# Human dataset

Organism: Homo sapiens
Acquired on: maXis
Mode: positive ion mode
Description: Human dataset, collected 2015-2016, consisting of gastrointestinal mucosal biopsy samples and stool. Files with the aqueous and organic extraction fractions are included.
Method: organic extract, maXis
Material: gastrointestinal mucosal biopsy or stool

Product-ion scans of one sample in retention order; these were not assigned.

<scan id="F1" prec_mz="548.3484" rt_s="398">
<mz_array>548.345 546.330 488.264 487.260 461.242 342.295 341.291 184.066 146.976 104.101</mz_array>
<intensity_array>14 14 16 41 25 19 75 100 82 14</intensity_array>
</scan>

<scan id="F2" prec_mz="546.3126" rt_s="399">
<mz_array>546.312 488.245 487.244 461.229 342.282 341.279 285.255 184.059 146.970 104.099</mz_array>
<intensity_array>19 10 54 21 21 100 8 67 98 11</intensity_array>
</scan>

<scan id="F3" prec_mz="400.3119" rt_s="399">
<mz_array>400.313 341.243 340.197 339.195 240.083 239.220 184.058 157.091 144.090 136.919</mz_array>
<intensity_array>100 30 6 7 22 21 13 6 28 7</intensity_array>
</scan>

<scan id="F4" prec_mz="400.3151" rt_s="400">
<mz_array>400.315 343.247 342.249 341.245 339.198 295.173 240.085 239.221 184.064 144.090</mz_array>
<intensity_array>100 7 10 27 8 7 8 9 12 21</intensity_array>
</scan>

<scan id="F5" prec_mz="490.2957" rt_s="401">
<mz_array>490.292 472.284 417.267 416.264 337.302 336.303 319.296 318.294 234.207 154.999</mz_array>
<intensity_array>28 7 10 20 13 46 29 100 7 15</intensity_array>
</scan>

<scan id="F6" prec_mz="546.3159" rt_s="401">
<mz_array>546.316 488.251 487.245 461.231 341.282 207.983 184.060 176.979 146.972 104.099</mz_array>
<intensity_array>29 21 52 56 57 25 100 27 59 28</intensity_array>
</scan>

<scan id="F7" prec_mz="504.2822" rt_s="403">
<mz_array>504.282 477.204 462.244 461.243 443.230 342.293 341.290 194.995 136.924 120.960</mz_array>
<intensity_array>10 10 18 100 12 10 42 12 8 7</intensity_array>
</scan>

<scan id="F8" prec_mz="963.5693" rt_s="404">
<mz_array>484.293 483.291 482.289 465.280 464.279 421.239 342.282 341.280 310.286 216.046</mz_array>
<intensity_array>4 28 87 7 26 8 18 100 6 5</intensity_array>
</scan>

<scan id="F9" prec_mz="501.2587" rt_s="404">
<mz_array>495.201 477.191 461.228 459.179 443.219 341.278 308.923 290.911 194.987 136.920</mz_array>
<intensity_array>11 19 100 13 15 54 15 12 17 14</intensity_array>
</scan>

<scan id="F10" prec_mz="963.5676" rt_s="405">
<mz_array>484.291 483.290 482.288 465.279 464.277 421.237 342.281 341.279 310.286 216.045</mz_array>
<intensity_array>5 38 86 9 46 13 31 100 8 6</intensity_array>
</scan>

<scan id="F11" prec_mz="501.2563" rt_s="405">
<mz_array>477.189 461.225 459.180 443.216 342.280 341.277 308.918 290.910 194.985 136.919</mz_array>
<intensity_array>21 100 10 15 10 51 14 14 14 16</intensity_array>
</scan>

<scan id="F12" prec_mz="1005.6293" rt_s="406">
<mz_array>526.345 525.344 524.341 507.334 506.331 341.284 184.063 104.100</mz_array>
<intensity_array>4 26 100 1 4 1 17 8</intensity_array>
</scan>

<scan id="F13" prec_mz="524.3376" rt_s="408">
<mz_array>524.334 507.326 506.324 341.280 258.091 185.063 184.063 166.050 124.990 104.100</mz_array>
<intensity_array>39 6 26 26 17 30 100 12 32 52</intensity_array>
</scan>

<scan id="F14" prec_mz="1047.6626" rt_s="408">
<mz_array>1047.661 538.346 526.338 525.338 525.087 524.336 507.326 506.324 184.061 104.099</mz_array>
<intensity_array>30 4 14 81 4 100 4 16 50 32</intensity_array>
</scan>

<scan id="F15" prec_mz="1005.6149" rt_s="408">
<mz_array>526.337 525.336 524.333 507.327 506.323 185.062 184.059 104.099</mz_array>
<intensity_array>4 25 100 1 4 1 17 9</intensity_array>
</scan>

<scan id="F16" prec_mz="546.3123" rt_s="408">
<mz_array>546.312 489.249 488.246 487.244 443.221 342.283 341.280 184.061 146.970 104.098</mz_array>
<intensity_array>15 4 26 100 2 4 17 2 18 24</intensity_array>
</scan>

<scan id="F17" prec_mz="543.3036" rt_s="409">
<mz_array>506.321 506.255 488.246 487.244 443.220 341.280 184.059 162.934 146.970 104.098</mz_array>
<intensity_array>7 2 12 100 3 17 3 3 14 30</intensity_array>
</scan>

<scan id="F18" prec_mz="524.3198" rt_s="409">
<mz_array>524.317 507.310 506.308 341.269 258.083 185.057 184.058 166.045 124.987 104.097</mz_array>
<intensity_array>46 8 34 28 18 34 100 15 32 50</intensity_array>
</scan>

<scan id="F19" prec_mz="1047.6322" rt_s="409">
<mz_array>1047.629 627.404 526.322 525.321 525.071 524.320 507.310 506.308 184.055 104.096</mz_array>
<intensity_array>31 4 16 84 5 100 4 20 48 33</intensity_array>
</scan>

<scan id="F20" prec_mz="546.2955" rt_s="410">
<mz_array>546.296 506.305 489.233 488.231 487.229 342.270 341.268 184.053 146.966 104.095</mz_array>
<intensity_array>14 2 3 22 100 5 17 2 20 28</intensity_array>
</scan>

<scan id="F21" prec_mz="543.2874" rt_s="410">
<mz_array>543.291 506.306 488.231 487.229 443.207 342.272 341.268 184.053 146.966 104.095</mz_array>
<intensity_array>3 9 12 100 4 3 24 3 19 41</intensity_array>
</scan>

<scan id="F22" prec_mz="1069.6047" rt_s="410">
<mz_array>1069.605 548.301 547.298 546.295 543.286 538.329 524.315 488.231 487.228 104.095</mz_array>
<intensity_array>13 7 27 100 5 7 9 8 28 48</intensity_array>
</scan>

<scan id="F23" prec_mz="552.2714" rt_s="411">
<mz_array>524.312 506.305 380.273 368.284 367.281 293.253 184.053 173.002 154.993 104.095</mz_array>
<intensity_array>9 12 21 19 100 10 55 9 14 13</intensity_array>
</scan>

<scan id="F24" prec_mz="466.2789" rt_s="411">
<mz_array>466.279 464.255 463.253 448.270 392.250 313.297 312.292 295.287 294.284 154.994</mz_array>
<intensity_array>9 15 20 5 5 5 22 21 100 4</intensity_array>
</scan>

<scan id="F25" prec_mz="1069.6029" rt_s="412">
<mz_array>1069.601 621.965 547.297 546.294 525.326 524.315 488.230 487.226 184.054 104.095</mz_array>
<intensity_array>8 5 33 100 5 19 15 34 11 32</intensity_array>
</scan>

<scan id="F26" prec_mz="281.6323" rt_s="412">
<mz_array>210.948 184.053 162.928 154.925 150.010 149.007 136.916 121.016 118.906 104.096</mz_array>
<intensity_array>15 22 19 13 24 100 26 11 9 16</intensity_array>
</scan>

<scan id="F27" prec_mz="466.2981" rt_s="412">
<mz_array>466.294 464.275 463.271 392.267 313.309 312.305 295.298 294.296 169.015 154.999</mz_array>
<intensity_array>12 31 47 7 6 22 26 100 7 7</intensity_array>
</scan>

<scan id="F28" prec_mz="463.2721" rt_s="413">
<mz_array>463.272 377.169 337.136 312.305 294.296 292.281 243.101 215.074 199.083 156.065</mz_array>
<intensity_array>100 3 2 7 16 2 2 3 2 4</intensity_array>
</scan>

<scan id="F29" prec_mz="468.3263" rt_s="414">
<mz_array>425.285 339.275 327.313 312.315 295.306 294.303 173.013 169.019 155.003 98.979</mz_array>
<intensity_array>38 34 30 26 35 100 36 37 51 82</intensity_array>
</scan>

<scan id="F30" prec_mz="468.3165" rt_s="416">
<mz_array>425.276 339.265 327.304 312.307 295.302 294.297 173.009 154.999 142.016 98.977</mz_array>
<intensity_array>48 32 44 29 25 91 35 58 38 100</intensity_array>
</scan>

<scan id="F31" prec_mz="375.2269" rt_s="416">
<mz_array>375.226 312.168 249.093 180.955 171.072 151.133 135.956 135.114 130.978 123.066</mz_array>
<intensity_array>100 2 12 2 2 2 2 3 2 2</intensity_array>
</scan>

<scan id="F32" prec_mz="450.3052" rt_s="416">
<mz_array>340.271 339.268 265.234 187.024 170.017 169.015 149.123 135.109 112.992 95.078</mz_array>
<intensity_array>21 91 4 12 6 100 7 7 53 8</intensity_array>
</scan>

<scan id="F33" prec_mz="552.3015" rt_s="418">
<mz_array>380.296 369.304 368.305 367.302 293.270 184.064 173.013 155.002 109.096 98.979</mz_array>
<intensity_array>12 7 15 100 14 18 11 21 8 7</intensity_array>
</scan>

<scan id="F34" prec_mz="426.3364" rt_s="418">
<mz_array>426.336 367.265 303.170 265.244 247.229 184.064 177.156 144.094 121.092 93.063</mz_array>
<intensity_array>100 16 13 24 12 18 15 13 13 12</intensity_array>
</scan>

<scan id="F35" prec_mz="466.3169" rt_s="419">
<mz_array>466.316 449.309 448.304 392.282 313.321 312.318 295.311 294.308 155.005 98.980</mz_array>
<intensity_array>15 3 5 8 7 28 23 100 8 3</intensity_array>
</scan>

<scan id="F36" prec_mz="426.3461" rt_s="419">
<mz_array>426.348 347.776 313.265 311.222 265.247 228.977 184.069 169.025 144.097 111.111</mz_array>
<intensity_array>100 9 12 10 18 9 11 10 19 9</intensity_array>
</scan>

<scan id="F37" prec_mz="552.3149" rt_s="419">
<mz_array>550.372 532.360 380.307 368.315 367.310 185.069 184.068 173.016 155.005 104.102</mz_array>
<intensity_array>10 9 11 14 62 11 100 9 12 13</intensity_array>
</scan>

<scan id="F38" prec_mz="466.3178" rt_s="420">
<mz_array>466.314 448.305 393.283 392.280 313.319 312.317 296.313 295.310 294.308 155.005</mz_array>
<intensity_array>10 6 1 7 5 24 2 20 100 6</intensity_array>
</scan>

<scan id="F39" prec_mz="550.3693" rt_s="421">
<mz_array>550.370 533.365 532.359 367.310 258.102 185.070 184.068 166.057 124.996 104.103</mz_array>
<intensity_array>18 2 4 4 3 5 100 2 4 14</intensity_array>
</scan>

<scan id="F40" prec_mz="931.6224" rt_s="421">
<mz_array>468.320 467.318 466.316 448.304 392.280 313.319 312.316 295.310 294.306 155.005</mz_array>
<intensity_array>3 24 100 11 3 3 12 5 17 3</intensity_array>
</scan>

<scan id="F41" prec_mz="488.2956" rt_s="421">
<mz_array>488.294 461.221 446.260 445.254 427.243 294.307 194.997 176.986 136.927 120.962</mz_array>
<intensity_array>10 11 22 100 11 13 8 49 7 7</intensity_array>
</scan>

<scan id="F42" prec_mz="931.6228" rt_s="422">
<mz_array>468.320 467.318 466.315 448.304 392.279 313.319 312.316 295.309 294.307 155.005</mz_array>
<intensity_array>4 23 100 13 4 3 15 5 24 4</intensity_array>
</scan>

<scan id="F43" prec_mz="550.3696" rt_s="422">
<mz_array>550.369 533.361 532.358 367.307 258.101 185.070 184.068 166.057 124.995 104.103</mz_array>
<intensity_array>20 1 4 3 3 6 100 1 5 17</intensity_array>
</scan>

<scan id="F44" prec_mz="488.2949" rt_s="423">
<mz_array>488.293 461.218 446.256 445.254 427.245 294.304 192.950 176.986 154.935 136.927</mz_array>
<intensity_array>10 14 23 100 8 15 10 48 9 12</intensity_array>
</scan>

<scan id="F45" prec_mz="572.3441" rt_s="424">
<mz_array>572.346 515.278 514.273 513.273 461.224 367.304 184.066 146.975 104.101 95.080</mz_array>
<intensity_array>23 9 28 100 6 16 19 22 27 5</intensity_array>
</scan>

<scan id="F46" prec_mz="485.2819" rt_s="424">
<mz_array>479.227 462.220 446.249 445.248 342.293 341.290 312.310 310.297 210.957 176.985</mz_array>
<intensity_array>27 19 28 100 50 69 20 22 30 73</intensity_array>
</scan>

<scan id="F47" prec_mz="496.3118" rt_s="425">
<mz_array>496.311 479.300 413.297 356.304 355.300 313.257 185.067 184.062 124.991 104.099</mz_array>
<intensity_array>21 5 15 9 25 8 6 100 14 18</intensity_array>
</scan>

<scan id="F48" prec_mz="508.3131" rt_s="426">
<mz_array>368.303 367.301 341.283 336.307 240.085 184.062 181.015 166.055 124.992 104.100</mz_array>
<intensity_array>21 82 16 23 43 100 43 12 29 38</intensity_array>
</scan>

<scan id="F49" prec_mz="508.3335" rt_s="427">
<mz_array>508.334 368.294 367.290 336.300 240.081 184.058 181.011 166.048 124.989 104.098</mz_array>
<intensity_array>89 18 68 15 32 100 34 32 47 52</intensity_array>
</scan>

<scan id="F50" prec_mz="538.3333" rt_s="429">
<mz_array>538.335 520.323 458.308 457.304 355.288 341.277 185.059 184.055 124.988 104.096</mz_array>
<intensity_array>23 6 7 14 9 6 10 100 11 21</intensity_array>
</scan>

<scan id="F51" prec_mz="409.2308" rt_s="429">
<mz_array>333.212 331.179 313.167 264.243 184.055 169.009 160.110 154.993 131.075 112.988</mz_array>
<intensity_array>5 5 6 11 19 82 5 7 7 100</intensity_array>
</scan>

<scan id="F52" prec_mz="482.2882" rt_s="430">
<mz_array>343.285 342.281 341.278 339.265 311.287 310.288 184.059 173.003 154.997 140.059</mz_array>
<intensity_array>10 27 100 10 8 17 12 7 18 7</intensity_array>
</scan>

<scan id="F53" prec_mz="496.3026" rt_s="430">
<mz_array>496.301 357.302 356.295 355.294 324.300 313.249 258.091 184.059 173.006 104.097</mz_array>
<intensity_array>11 9 29 100 18 8 7 79 8 14</intensity_array>
</scan>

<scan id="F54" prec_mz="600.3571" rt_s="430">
<mz_array>600.359 542.140 478.295 341.280 301.116 276.134 184.059 154.999 124.989 104.099</mz_array>
<intensity_array>15 5 6 20 7 6 100 6 8 18</intensity_array>
</scan>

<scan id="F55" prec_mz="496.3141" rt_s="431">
<mz_array>496.313 356.305 355.301 325.313 324.311 185.067 184.063 155.001 104.101 98.978</mz_array>
<intensity_array>6 25 100 6 18 5 50 5 6 7</intensity_array>
</scan>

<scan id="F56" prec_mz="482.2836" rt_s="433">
<mz_array>342.280 341.275 339.263 339.201 311.289 311.162 310.285 163.170 154.995 98.974</mz_array>
<intensity_array>23 100 6 7 7 6 22 10 7 10</intensity_array>
</scan>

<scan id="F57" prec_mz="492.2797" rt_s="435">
<mz_array>492.280 474.271 418.252 339.302 338.297 321.292 320.288 184.049 154.989 109.085</mz_array>
<intensity_array>15 8 10 9 30 30 100 6 7 4</intensity_array>
</scan>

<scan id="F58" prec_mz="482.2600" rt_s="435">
<mz_array>379.131 342.263 341.260 339.245 310.270 308.255 285.238 184.051 172.998 154.989</mz_array>
<intensity_array>5 27 100 7 12 6 5 9 5 8</intensity_array>
</scan>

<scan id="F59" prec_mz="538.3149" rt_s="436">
<mz_array>538.314 520.304 355.273 258.075 185.052 184.049 166.042 124.983 105.094 104.092</mz_array>
<intensity_array>17 5 4 3 8 100 3 9 2 18</intensity_array>
</scan>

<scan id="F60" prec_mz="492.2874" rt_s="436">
<mz_array>492.284 475.278 474.276 418.257 339.305 338.303 322.296 321.297 320.293 184.051</mz_array>
<intensity_array>9 5 6 10 7 32 5 19 100 9</intensity_array>
</scan>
